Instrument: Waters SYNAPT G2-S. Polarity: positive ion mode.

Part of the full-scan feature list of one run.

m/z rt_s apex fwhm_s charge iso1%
343.0119 1270 3.6e2 28 - -
835.7402 1270 3.4e2 41 - -
834.7482 1270 3.3e2 37 - -
184.1699 1270 3.3e2 37 - -
261.1967 1274 5.0e2 102 - -
286.3082 1274 4.3e2 98 - -
285.2906 1274 3.7e2 28 - -
324.9835 1274 3.4e2 57 - -
282.0469 1274 3.1e2 53 - -
246.1253 1279 5.3e2 53 - -
796.7249 1279 4.9e2 60 - -
237.1598 1279 4.5e2 110 - -
711.2032 1279 4.1e2 68 - -
504.1041 1279 3.9e2 73 - -
322.1325 1279 3.9e2 93 - -
357.2383 1279 3.8e2 25 - -
709.4477 1279 3.7e2 73 - -
846.7411 1279 2.6e2 28 - -
125.0822 1279 2.6e2 37 - -
710.2100 1282 5.5e2 37 - -
483.2180 1282 4.8e2 207 - -
357.0139 1282 4.7e2 28 - -
312.3606 1282 4.6e2 40 - -
230.1524 1282 4.5e2 88 - -
373.2191 1282 3.7e2 45 - -
809.7306 1282 3.2e2 57 - -
633.1105 1282 2.9e2 37 - -
129.0547 1282 2.3e2 33 - -
689.2033 1287 5.8e2 57 - -
835.7507 1287 4.7e2 57 - -
278.1080 1287 4.6e2 40 - -
362.3690 1287 4.5e2 165 - -
608.3808 1287 4.5e2 88 - -
226.1431 1287 3.7e2 37 - -
318.2786 1287 3.6e2 142 - -
371.3262 1287 3.5e2 90 - -
615.1755 1287 3.4e2 40 - -
690.1937 1287 3.3e2 52 - -
557.4386 1287 3.2e2 37 - -
811.7487 1287 3.0e2 33 - -
202.1801 1287 2.8e2 32 - -
696.4348 1287 2.7e2 32 - -
345.1655 1287 2.7e2 52 - -
837.2396 1290 9.8e2 48 - -
327.2047 1290 7.3e2 28 - -
233.1643 1290 5.1e2 28 - -
376.3564 1290 4.9e2 227 - -
551.4991 1290 4.1e2 70 - -
253.1427 1290 3.2e2 40 - -
789.6123 1290 3.0e2 50 - -
768.6988 1290 2.8e2 28 - -
753.4652 1290 2.8e2 37 - -
347.3145 1294 5.6e2 45 - -
335.1255 1294 4.9e2 28 - -
101.0604 1294 3.9e2 33 - -
252.1695 1294 3.9e2 57 - -
614.4809 1294 3.6e2 50 - -
252.1956 1294 3.2e2 28 - -
817.6614 1294 3.1e2 65 - -
578.5192 1294 3.0e2 89 - -
170.1652 1294 2.7e2 28 - -
631.1097 1299 5.4e2 105 - -
227.2001 1299 3.8e2 105 - -
224.0596 1299 3.3e2 17 - -
816.6382 1299 3.3e2 37 - -
561.3742 1302 5.0e2 41 - -
297.0478 1302 4.3e2 65 - -
552.6321 1302 3.9e2 77 - -
591.3867 1302 2.6e2 25 - -
708.1237 1307 8.1e2 40 - -
783.1444 1307 7.2e2 41 - -
709.1286 1307 6.3e2 50 - -
218.1096 1307 5.3e2 32 - -
621.3927 1307 4.9e2 102 - -
468.3849 1307 4.1e2 37 - -
359.2394 1307 4.0e2 20 - -
165.1391 1307 3.9e2 20 - -
405.2224 1307 3.6e2 97 - -
264.1956 1307 3.5e2 61 - -
846.7536 1307 3.3e2 33 - -
838.7811 1307 2.6e2 53 - -
222.1694 1310 6.0e2 150 - -
348.3291 1310 5.9e2 28 - -
199.1820 1310 5.2e2 52 - -
824.7725 1310 5.2e2 77 - -
831.6793 1310 4.4e2 45 - -
665.4593 1310 4.2e2 57 - -
349.3298 1310 4.2e2 65 - -
335.1680 1310 4.0e2 40 - -
629.3189 1310 3.9e2 37 - -
176.1279 1310 3.9e2 32 - -
516.5409 1310 2.8e2 73 - -
727.2322 1315 1.0e3 73 - -
804.2510 1315 6.6e2 37 - -
782.1360 1315 5.9e2 17 - -
758.5652 1315 2.3e2 48 - -
763.2117 1319 1.2e3 80 - -
804.2310 1319 9.5e2 25 - -
849.7771 1319 5.4e2 61 - -
313.3208 1319 5.0e2 219 - -
